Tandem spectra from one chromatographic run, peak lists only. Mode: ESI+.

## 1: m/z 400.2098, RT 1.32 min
70.0137 32,
72.0298 5,
127.0487 62,
128.0511 5,
129.0639 10,
141.0667 34,
142.0695 4,
147.0423 8,
155.0485 100,
156.0507 8,
157.0646 9,
169.0665 35,
169.1029 11,
198.0972 9,
226.0955 32,
244.1083 78,
245.1097 11,
254.1299 11,
272.1409 5,
297.1748 7,
301.1347 33,
302.1379 5

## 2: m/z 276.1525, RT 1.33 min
84.0332 29,
91.0085 60,
98.9315 10,
110.0302 10,
112.0345 13,
112.9931 15,
116.0307 11,
119.0099 13,
120.0412 100,
129.0640 12,
130.0273 14,
136.0391 48,
147.0577 12,
175.0568 65,
176.0601 9,
186.0996 33,
203.0559 10,
214.0983 10,
231.1266 38,
259.1245 79,
260.1277 13,
276.1534 10

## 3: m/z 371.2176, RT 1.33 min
70.0140 16,
72.0305 7,
83.9970 22,
84.0335 44,
86.0494 47,
110.0294 10,
120.0400 7,
129.0283 30,
129.0646 53,
130.0489 78,
131.0525 6,
147.0785 69,
155.0477 10,
169.1016 7,
171.1186 12,
173.0622 90,
197.1013 100,
198.1038 14,
199.1535 11,
260.1767 11,
270.1660 6,
371.2185 72

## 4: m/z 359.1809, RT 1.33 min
70.0141 9,
84.0335 11,
86.0132 38,
86.0494 40,
110.0298 9,
120.0411 5,
127.0491 14,
129.0638 18,
130.0487 5,
133.0237 5,
136.0364 6,
141.0672 7,
143.0825 32,
147.0422 8,
155.0481 8,
175.0898 5,
189.0592 100,
190.0640 9,
197.0683 11,
199.1525 6,
211.0843 5,
244.1082 10

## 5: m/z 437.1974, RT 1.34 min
70.0140 25,
84.0342 6,
86.0493 5,
110.0295 10,
112.0461 6,
120.0412 14,
127.0478 5,
129.0651 12,
136.0392 78,
137.0434 7,
156.0435 12,
158.0600 5,
171.0451 6,
175.0872 7,
188.0434 5,
189.0571 5,
201.0973 5,
203.0764 100,
204.0792 9,
207.0878 22,
235.0878 8,
322.1715 7

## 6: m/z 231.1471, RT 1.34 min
70.0133 44,
72.0297 55,
84.0349 61,
86.0493 89,
91.0093 18,
95.0161 15,
110.0306 57,
112.0471 16,
116.0301 42,
120.0407 42,
129.0641 30,
130.0613 16,
132.9215 42,
136.0406 16,
148.9377 51,
150.9349 100,
156.0454 18,
159.0606 51,
166.9489 21,
167.9412 18,
168.9478 22,
175.0895 39

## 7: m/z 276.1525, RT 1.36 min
70.0136 11,
84.0330 29,
91.0085 56,
98.9323 11,
110.0291 13,
112.0352 12,
112.9935 15,
116.0298 15,
116.9464 10,
119.0095 10,
120.0412 100,
121.0442 9,
129.0652 13,
130.0272 16,
136.0393 51,
147.0573 12,
175.0565 73,
186.0989 33,
231.1264 30,
259.1247 79,
260.1266 12,
276.1526 11

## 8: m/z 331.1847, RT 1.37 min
70.0137 8,
72.0303 34,
84.0331 8,
86.0497 24,
98.9313 6,
110.0302 11,
112.0466 5,
116.9465 5,
120.0414 6,
127.0482 5,
129.0647 100,
130.0672 7,
149.0261 6,
157.0657 12,
175.0808 22,
176.9592 5,
183.1212 4,
185.1366 9,
192.9349 5,
194.9722 14,
210.9474 15,
212.9861 9

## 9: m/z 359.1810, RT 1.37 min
70.0144 15,
84.0336 19,
86.0131 36,
86.0495 36,
110.0297 20,
112.0447 6,
120.0408 6,
127.0493 15,
129.0646 30,
130.0138 7,
136.0375 9,
141.0667 11,
143.0829 35,
147.0415 11,
155.0488 10,
159.0816 6,
189.0592 100,
190.0625 6,
197.0662 12,
209.0676 6,
211.0847 7,
244.1093 15

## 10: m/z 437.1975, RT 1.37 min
70.0138 22,
84.0332 8,
86.0506 10,
110.0291 19,
120.0413 24,
127.0490 11,
129.0657 23,
130.0131 6,
136.0394 86,
147.0420 6,
155.0489 10,
156.0434 21,
158.0623 6,
175.0881 8,
188.0433 9,
201.0951 13,
203.0765 100,
204.0796 11,
205.0725 8,
207.0863 24,
235.0872 7,
322.1744 12

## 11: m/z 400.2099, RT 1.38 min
70.0139 34,
72.0303 5,
127.0485 69,
128.0515 5,
129.0643 7,
141.0669 38,
147.0421 8,
155.0484 100,
156.0515 9,
157.0642 9,
169.0667 36,
169.1030 27,
197.1014 8,
198.0978 10,
226.0957 39,
244.1081 88,
245.1111 11,
254.1297 14,
272.1418 9,
297.1755 8,
301.1349 36,
302.1368 6

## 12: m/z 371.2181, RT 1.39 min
70.0140 15,
72.0299 13,
83.9971 13,
84.0331 39,
86.0495 34,
110.0303 7,
120.0403 5,
127.0487 10,
129.0285 33,
129.0647 41,
130.0486 69,
131.0513 5,
147.0788 51,
155.0488 10,
169.1016 5,
171.1187 15,
173.0619 100,
174.0656 11,
197.1016 88,
198.1052 10,
260.1772 8,
371.2193 56

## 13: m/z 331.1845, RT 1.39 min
70.0137 8,
72.0303 50,
84.0339 6,
86.0492 18,
98.9318 6,
110.0295 7,
112.0441 4,
120.0417 5,
129.0647 100,
130.0665 8,
136.0403 4,
149.0254 7,
157.0653 17,
158.0649 3,
171.1177 4,
175.0801 23,
176.9588 3,
185.1366 4,
192.9354 4,
194.9731 12,
210.9485 11,
212.9847 8

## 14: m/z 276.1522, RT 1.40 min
84.0331 33,
91.0084 57,
98.9308 18,
110.0293 14,
112.0359 16,
112.9939 13,
116.0302 14,
116.9457 21,
119.0103 12,
120.0415 100,
121.0448 11,
129.0652 18,
130.0279 13,
134.9609 12,
136.0396 46,
147.0566 12,
175.0567 64,
186.0999 24,
203.0555 10,
231.1268 29,
259.1252 79,
260.1269 10

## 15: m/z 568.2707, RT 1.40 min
70.0134 14,
127.0489 100,
128.0523 8,
141.0670 8,
155.0485 77,
156.0510 9,
169.0686 9,
171.0451 13,
189.0584 12,
244.1083 50,
245.1094 8,
268.1102 21,
286.1218 12,
301.1343 11,
325.1370 19,
341.1691 9,
414.1916 42,
454.2249 9,
493.2342 13,
511.2466 34,
512.2509 8,
568.2732 52

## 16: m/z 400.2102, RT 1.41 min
70.0139 39,
127.0486 74,
128.0518 5,
129.0648 8,
141.0666 41,
147.0416 9,
155.0485 100,
156.0512 11,
157.0642 10,
169.0665 39,
169.1029 31,
197.1021 7,
198.0979 9,
226.0958 44,
226.1314 5,
244.1080 88,
245.1104 12,
254.1299 13,
272.1422 10,
297.1758 9,
301.1349 39,
302.1381 6

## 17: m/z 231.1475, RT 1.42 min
70.0149 16,
72.0300 19,
84.0339 18,
86.0493 100,
87.0536 6,
103.0117 6,
110.0304 15,
116.0302 26,
118.0450 5,
120.0418 8,
129.0633 5,
132.9217 13,
136.0463 3,
142.0702 5,
148.9372 9,
150.9354 23,
156.0467 4,
159.0596 9,
166.9485 8,
168.9486 7,
175.0872 7,
210.9473 6

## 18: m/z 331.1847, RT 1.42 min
70.0143 5,
72.0302 37,
84.0330 4,
86.0498 16,
98.9317 5,
110.0295 7,
112.0464 4,
116.9461 4,
120.0405 5,
129.0646 100,
130.0658 9,
149.0258 6,
157.0645 17,
158.0607 4,
175.0800 18,
176.9590 4,
185.1355 4,
192.9346 5,
194.9732 13,
210.9469 12,
212.9853 7,
288.1864 4

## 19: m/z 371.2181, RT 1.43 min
70.0141 18,
72.0299 11,
83.9970 11,
84.0333 24,
86.0494 24,
110.0300 8,
120.0421 5,
127.0479 7,
129.0282 20,
129.0644 27,
130.0487 45,
147.0782 31,
155.0478 8,
169.1035 5,
171.1187 18,
173.0619 100,
174.0637 6,
197.1011 54,
198.1040 7,
260.1761 5,
347.0992 4,
371.2182 34

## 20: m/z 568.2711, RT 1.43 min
70.0138 14,
127.0481 92,
129.0636 20,
147.0399 11,
155.0488 100,
156.0477 10,
171.0466 14,
187.0796 13,
189.0571 16,
212.0788 12,
244.1069 71,
245.1104 15,
268.1093 24,
286.1247 15,
325.1332 15,
414.1898 39,
415.2007 10,
454.2259 14,
493.2427 11,
511.2468 32,
566.2894 13,
568.2739 75

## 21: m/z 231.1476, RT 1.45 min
70.0141 7,
72.0296 13,
84.0336 11,
86.0495 100,
87.0529 5,
110.0299 8,
115.0472 2,
116.0300 14,
118.0465 3,
120.0413 6,
129.0645 4,
130.0290 3,
132.9211 9,
136.0409 3,
148.9392 6,
150.9345 18,
156.0461 5,
159.0600 4,
166.9493 3,
167.9395 3,
168.9480 4,
170.0307 2

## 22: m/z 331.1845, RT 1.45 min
70.0135 6,
72.0301 39,
83.9972 5,
84.0333 9,
86.0497 16,
98.9318 10,
110.0295 10,
116.9457 5,
120.0410 7,
129.0648 100,
130.0659 6,
134.9603 4,
149.0244 9,
157.0646 12,
175.0798 20,
176.9602 6,
185.1375 5,
192.9330 7,
194.9729 18,
210.9465 17,
212.9860 13,
251.9548 5

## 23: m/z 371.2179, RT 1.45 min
70.0135 17,
72.0302 16,
83.9969 12,
84.0339 21,
86.0497 26,
110.0297 10,
116.9460 5,
127.0484 9,
129.0274 17,
129.0643 33,
130.0484 35,
147.0784 35,
155.0483 7,
171.1183 19,
173.0617 100,
174.0638 9,
175.0886 6,
197.1012 49,
198.1037 6,
305.0858 5,
347.0981 9,
371.2191 32

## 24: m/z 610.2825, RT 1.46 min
70.0140 9,
127.0485 64,
136.0248 10,
155.0483 68,
171.0457 16,
189.0595 24,
226.0960 7,
244.1064 6,
250.0988 12,
268.1100 26,
286.1225 100,
287.1244 15,
301.1351 6,
325.1365 23,
422.1955 18,
455.2182 11,
456.2039 34,
457.2055 7,
484.2352 7,
553.2596 26,
608.3148 6,
610.2828 70

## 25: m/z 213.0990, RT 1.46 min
72.0301 12,
72.8865 8,
84.0331 8,
86.0129 36,
90.9021 11,
100.0316 9,
103.0118 14,
110.0300 41,
114.0142 19,
120.0412 23,
122.0573 26,
132.9215 39,
139.0864 21,
148.9407 13,
150.9352 100,
156.0428 13,
168.9495 17,
169.0290 9,
170.0379 80,
171.0439 9,
185.1002 36,
213.0986 43

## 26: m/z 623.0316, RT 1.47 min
127.0490 4,
155.0491 5,
286.1216 4,
289.9268 4,
331.9410 7,
351.9473 5,
353.9432 4,
393.9598 11,
413.9690 9,
415.9632 10,
455.9800 12,
457.9755 4,
475.9883 14,
477.9835 33,
478.9837 4,
511.2492 5,
540.0027 77,
541.0043 9,
558.0139 22,
623.0316 100

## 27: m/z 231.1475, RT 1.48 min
69.0189 4,
70.0135 12,
72.0304 15,
84.0336 10,
86.0492 100,
87.0552 8,
110.0305 14,
116.0302 25,
120.0415 5,
129.0645 9,
130.0277 4,
130.0496 4,
130.0638 4,
132.9225 6,
136.0401 4,
148.9370 11,
149.9284 3,
150.9345 22,
159.0599 4,
166.9504 7,
168.9457 4,
195.9219 5

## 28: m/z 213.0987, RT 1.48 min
67.9977 12,
72.0298 15,
84.0330 11,
86.0131 50,
100.0312 8,
110.0301 33,
114.0139 39,
120.0402 16,
122.0577 44,
132.9214 44,
139.0861 25,
148.9378 11,
149.9285 8,
150.9354 86,
156.0423 8,
158.0002 7,
168.9498 14,
169.0310 10,
170.0378 100,
171.0429 17,
185.1003 56,
213.0987 65

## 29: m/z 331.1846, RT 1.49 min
72.0301 31,
84.0325 17,
86.0496 23,
98.9315 16,
110.0304 16,
116.9461 11,
120.0400 8,
129.0647 100,
130.0655 8,
134.9593 13,
143.0829 8,
149.0256 21,
150.9356 9,
152.9738 8,
157.0655 15,
175.0797 22,
176.9595 12,
192.9346 12,
194.9727 35,
210.9467 32,
212.9848 18,
251.9539 9

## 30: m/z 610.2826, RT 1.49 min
70.0140 12,
127.0485 58,
136.0249 15,
155.0484 67,
156.0499 8,
171.0456 10,
189.0584 25,
244.1073 6,
250.0964 8,
268.1099 18,
286.1226 100,
287.1261 12,
301.1339 7,
325.1370 22,
422.1952 19,
455.2197 9,
456.2021 25,
457.2085 6,
494.2668 7,
553.2603 21,
554.2659 7,
610.2841 72

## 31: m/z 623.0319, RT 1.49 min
127.0480 4,
155.0482 4,
289.9258 4,
331.9402 8,
351.9482 7,
393.9608 16,
413.9696 10,
415.9649 10,
455.9815 14,
475.9887 16,
477.9836 30,
478.9796 4,
540.0030 78,
541.0049 9,
558.0150 28,
623.0322 100

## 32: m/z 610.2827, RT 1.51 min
70.0137 12,
127.0484 72,
129.0650 9,
136.0250 24,
155.0482 80,
171.0459 17,
189.0589 30,
226.0950 11,
244.1092 17,
250.0971 12,
268.1109 24,
286.1230 100,
287.1241 15,
301.1353 11,
325.1363 22,
422.1943 19,
455.2198 13,
456.2009 25,
462.0969 8,
484.2361 10,
553.2597 27,
610.2817 63

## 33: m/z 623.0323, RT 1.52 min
127.0495 4,
155.0490 4,
289.9270 4,
331.9394 8,
351.9471 5,
353.9429 4,
393.9615 12,
413.9687 9,
415.9640 9,
455.9821 14,
457.9765 4,
475.9883 17,
477.9846 30,
511.2502 4,
540.0031 75,
541.0061 8,
558.0143 26,
623.0320 100

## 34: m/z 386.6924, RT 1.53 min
70.0137 25,
72.0295 16,
83.9971 16,
86.0493 48,
100.0324 18,
127.0472 19,
128.0324 82,
129.0648 65,
141.0679 21,
143.0831 28,
145.0619 34,
155.0503 21,
173.0621 21,
175.0856 19,
185.1366 17,
186.0961 19,
189.0595 34,
194.9729 20,
212.9856 17,
214.0945 20,
215.1140 100,
347.1016 20

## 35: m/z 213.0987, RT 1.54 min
67.9979 18,
72.0307 27,
86.0129 66,
86.0506 7,
90.9018 14,
100.0319 10,
110.0293 18,
114.0144 34,
120.0406 9,
122.0574 54,
132.9215 36,
139.0873 36,
150.9351 75,
158.0009 8,
167.0868 8,
168.9489 15,
169.0309 12,
170.0377 100,
171.0402 6,
173.9546 8,
185.1001 38,
213.0978 61

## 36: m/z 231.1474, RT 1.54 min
69.0181 6,
70.0141 33,
72.0303 17,
84.0332 44,
85.0368 6,
86.0494 100,
87.0524 8,
110.0292 16,
116.0309 66,
117.0324 7,
118.0447 6,
120.0418 13,
129.0655 21,
130.0282 10,
130.9257 8,
132.9228 12,
148.9385 18,
150.9356 32,
156.0439 10,
159.0607 11,
166.9512 10,
168.9485 8

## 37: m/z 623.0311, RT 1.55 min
331.9391 9,
351.9445 5,
353.9457 4,
393.9609 12,
413.9692 8,
415.9640 9,
455.9822 14,
457.9742 4,
475.9882 15,
477.9839 27,
540.0031 73,
541.0062 9,
558.0138 22,
623.0321 100

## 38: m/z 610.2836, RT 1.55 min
70.0136 19,
96.9835 15,
127.0485 80,
136.0254 22,
155.0485 83,
171.0460 16,
189.0588 31,
244.1085 22,
268.1108 22,
286.1226 100,
287.1248 12,
292.0892 13,
301.1344 17,
325.1372 22,
400.2116 17,
422.1942 21,
455.2199 18,
456.2024 31,
462.0960 12,
484.2353 25,
553.2604 24,
610.2842 82

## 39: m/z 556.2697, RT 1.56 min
115.0452 15,
127.0493 48,
129.0647 30,
136.0388 44,
155.0496 53,
157.0639 26,
185.0655 16,
187.0793 100,
188.0810 17,
224.0799 27,
226.0976 18,
242.0913 41,
244.1090 74,
268.1102 21,
286.1206 26,
313.1364 17,
345.1309 22,
352.1482 23,
370.1611 38,
428.2056 58,
485.2328 19,
556.2746 58

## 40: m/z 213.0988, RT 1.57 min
67.9976 26,
72.0303 23,
86.0127 57,
90.9027 14,
100.0315 9,
110.0292 21,
110.0557 9,
114.0141 33,
120.0409 10,
122.0574 45,
132.9216 51,
139.0871 35,
142.9199 10,
149.0732 11,
150.9355 91,
157.9992 9,
167.0862 11,
167.9427 9,
168.9486 21,
170.0382 100,
185.1001 43,
213.1000 61

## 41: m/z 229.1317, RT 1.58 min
69.0180 5,
70.0143 33,
72.0292 5,
83.9983 9,
84.0331 38,
86.0494 82,
87.0525 5,
93.0003 5,
96.0373 7,
110.0296 38,
111.0357 5,
112.0462 4,
113.0671 9,
116.0304 100,
117.0337 5,
120.0414 11,
129.0642 25,
130.0282 7,
141.0675 25,
147.0773 5,
156.0448 12,
159.0573 7

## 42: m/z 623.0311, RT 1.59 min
289.9248 5,
331.9399 8,
351.9472 6,
393.9605 14,
413.9689 9,
415.9633 9,
455.9811 14,
475.9875 17,
477.9832 32,
511.2482 4,
540.0037 85,
541.0068 10,
558.0146 28,
623.0320 100

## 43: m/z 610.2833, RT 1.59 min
70.0136 18,
127.0483 80,
136.0259 32,
155.0484 100,
171.0465 18,
189.0595 32,
244.1076 33,
268.1103 32,
286.1220 100,
292.0881 25,
301.1340 36,
325.1370 23,
325.1752 16,
400.2086 35,
422.1960 26,
455.2210 31,
456.2039 26,
462.0977 17,
484.2351 36,
485.2379 17,
553.2641 28,
610.2827 70

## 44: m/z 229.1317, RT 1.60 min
70.0139 46,
83.9981 10,
84.0328 35,
84.9932 8,
86.0496 100,
87.0550 6,
96.0357 7,
98.0156 5,
110.0306 26,
110.0552 12,
112.9937 8,
113.0660 15,
116.0303 90,
117.0344 11,
120.0402 10,
124.0367 6,
129.0652 15,
130.0495 7,
141.0669 33,
156.0439 5,
175.0863 5,
211.0828 7

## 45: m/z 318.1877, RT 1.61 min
70.0134 8,
72.0299 19,
74.0093 7,
83.9964 6,
84.0330 15,
86.0489 5,
101.0272 11,
110.0303 18,
110.0546 5,
116.0309 4,
120.0404 10,
128.0691 26,
129.0650 25,
130.0498 5,
143.0835 14,
147.0793 5,
150.0276 9,
156.0446 4,
173.0984 100,
174.1018 8,
175.0899 6,
201.0984 7

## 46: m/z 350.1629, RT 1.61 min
70.0130 6,
72.0297 16,
74.0099 9,
84.0334 12,
86.0116 5,
86.0495 10,
101.0276 8,
110.0300 18,
120.0420 26,
127.0478 5,
128.0694 17,
129.0653 28,
136.0402 24,
150.0234 9,
155.0491 5,
155.0864 7,
156.0436 6,
173.0986 100,
174.1038 9,
175.0900 6,
177.0721 5,
210.9466 11

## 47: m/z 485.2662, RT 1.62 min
70.0140 15,
84.0324 17,
86.0489 14,
120.0403 23,
127.0482 16,
129.0648 50,
130.0491 35,
141.0668 15,
147.0778 57,
155.0487 17,
156.0441 16,
175.0882 16,
187.0788 15,
210.9467 12,
211.0828 89,
212.0861 12,
218.1251 24,
226.0954 15,
268.1110 70,
275.1508 12,
277.1003 16,
485.2675 100

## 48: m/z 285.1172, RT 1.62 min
70.0134 15,
72.0303 8,
83.0109 8,
83.9968 9,
84.0333 21,
86.0494 11,
110.0298 100,
112.0461 12,
120.0420 35,
127.0479 7,
129.0643 17,
136.0395 9,
146.0260 12,
155.0496 7,
156.0445 8,
158.0578 10,
175.0898 15,
188.0430 17,
197.0779 7,
212.0934 27,
257.1216 9,
285.1156 21

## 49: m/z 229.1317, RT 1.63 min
69.0167 5,
70.0141 38,
78.9725 5,
84.0331 42,
84.9921 7,
86.0492 100,
87.0517 7,
110.0297 29,
110.0549 12,
112.0461 4,
113.0657 10,
116.0299 99,
117.0331 6,
120.0417 7,
129.0640 10,
130.0474 8,
136.0382 5,
141.0672 29,
147.0792 9,
156.0448 11,
159.0567 5,
211.0832 5

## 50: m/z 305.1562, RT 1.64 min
70.0139 11,
72.0304 10,
84.0336 23,
86.0495 17,
110.0296 64,
116.0300 33,
120.0416 9,
129.0647 100,
132.9952 10,
136.0258 24,
150.0254 17,
152.0231 32,
156.0439 12,
159.0809 10,
166.0295 22,
176.0886 8,
223.1323 11,
226.0952 10,
234.1020 10,
235.0966 15,
251.1295 18,
253.1099 8

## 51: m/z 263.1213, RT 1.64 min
70.0139 100,
83.9963 23,
84.0332 37,
86.0495 96,
91.0074 9,
110.0297 47,
112.0453 12,
116.9469 10,
120.0416 47,
129.0648 23,
132.9942 14,
136.0397 10,
141.0290 11,
150.0270 10,
156.0437 12,
156.9932 18,
167.9512 14,
175.0884 23,
182.9792 17,
185.9649 39,
197.0684 12,
200.9915 37

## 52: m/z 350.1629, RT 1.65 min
70.0139 5,
72.0307 8,
83.9963 8,
84.0330 9,
86.0493 8,
101.0274 11,
110.0304 18,
112.0454 5,
120.0412 13,
128.0696 17,
129.0644 18,
136.0395 16,
146.0255 6,
150.0252 7,
155.0845 6,
156.0440 5,
169.0715 5,
173.0983 100,
174.1007 8,
175.0908 6,
201.0975 7,
210.9465 9

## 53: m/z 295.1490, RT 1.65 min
70.0141 28,
84.0334 45,
86.0138 14,
86.0493 100,
98.9311 33,
110.0302 43,
116.9453 38,
120.0417 50,
129.0641 41,
134.9598 22,
136.0393 49,
141.0669 13,
150.9346 21,
152.9735 25,
165.0243 21,
176.9583 14,
182.0530 16,
191.9448 15,
194.9724 40,
209.9553 13,
211.0908 17,
212.9855 27

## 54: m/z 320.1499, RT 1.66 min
70.0146 15,
72.0300 62,
83.9968 9,
84.0331 18,
86.0494 14,
101.0271 14,
104.0104 10,
110.0293 30,
115.0460 8,
120.0416 30,
128.0693 19,
129.0645 37,
132.9944 10,
136.0389 8,
141.0662 8,
143.0830 100,
150.0243 29,
155.0845 11,
156.0432 9,
171.0813 11,
173.0986 82,
175.0897 14

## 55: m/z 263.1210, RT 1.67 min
70.0141 100,
71.0185 8,
83.9969 12,
84.0341 17,
86.0495 100,
87.0530 6,
104.0097 10,
110.0296 43,
120.0410 31,
129.0634 9,
132.9956 11,
136.0415 6,
141.0293 6,
150.0254 12,
156.9948 9,
175.0874 9,
181.0013 6,
182.9782 6,
185.9653 16,
197.0678 7,
200.9897 17,
263.1205 6

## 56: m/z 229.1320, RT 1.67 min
69.0188 6,
70.0141 40,
72.0314 4,
84.0332 29,
84.9917 4,
86.0497 89,
87.0529 6,
91.0086 4,
103.0126 4,
110.0301 31,
110.0541 12,
113.0663 17,
116.0303 100,
120.0424 9,
129.0647 11,
130.0264 4,
130.0487 7,
136.0426 4,
141.0665 13,
156.0446 10,
158.0596 5,
211.0964 4

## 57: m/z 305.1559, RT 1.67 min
72.0299 11,
84.0336 11,
86.0494 9,
104.0102 8,
110.0295 30,
116.0303 16,
120.0408 7,
129.0646 100,
132.9953 9,
136.0256 17,
145.0613 5,
150.0246 18,
152.0232 25,
156.0431 7,
157.0645 5,
159.0797 6,
166.0302 9,
176.0889 5,
209.0667 5,
223.1322 7,
234.0999 5,
251.1300 7

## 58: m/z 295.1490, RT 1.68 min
70.0147 15,
84.0333 33,
86.0497 100,
98.9311 22,
110.0291 35,
112.0462 13,
116.9448 29,
120.0416 45,
127.0494 11,
129.0646 40,
132.9212 14,
134.9595 25,
136.0392 53,
150.9354 24,
152.9742 15,
165.0231 15,
175.0897 15,
176.9597 16,
191.9433 14,
194.9730 38,
211.0925 15,
212.9863 32

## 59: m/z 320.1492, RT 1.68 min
70.0136 12,
72.0305 49,
84.0333 30,
86.0490 14,
101.0274 12,
104.0092 11,
110.0297 30,
112.0465 8,
120.0411 46,
127.0486 8,
128.0690 18,
129.0650 29,
132.9939 12,
143.0829 100,
144.0888 9,
150.0245 26,
155.0863 8,
156.0426 9,
158.0613 9,
171.0811 8,
173.0985 52,
175.0878 10

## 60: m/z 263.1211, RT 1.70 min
69.0191 9,
70.0141 100,
71.0180 5,
83.9974 9,
84.0334 10,
86.0497 80,
87.0520 4,
104.0100 6,
110.0301 25,
120.0417 18,
129.0643 7,
132.9942 10,
150.0245 9,
158.0592 5,
175.0886 5,
180.9990 4,
182.9783 4,
185.9642 8,
197.0661 5,
200.9903 12,
227.0915 4,
263.1184 4

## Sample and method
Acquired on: impact HD
Run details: setting: growth temperature 28 C; medium: DSMZ medium 1; extract: methanol; run type: medium control
Data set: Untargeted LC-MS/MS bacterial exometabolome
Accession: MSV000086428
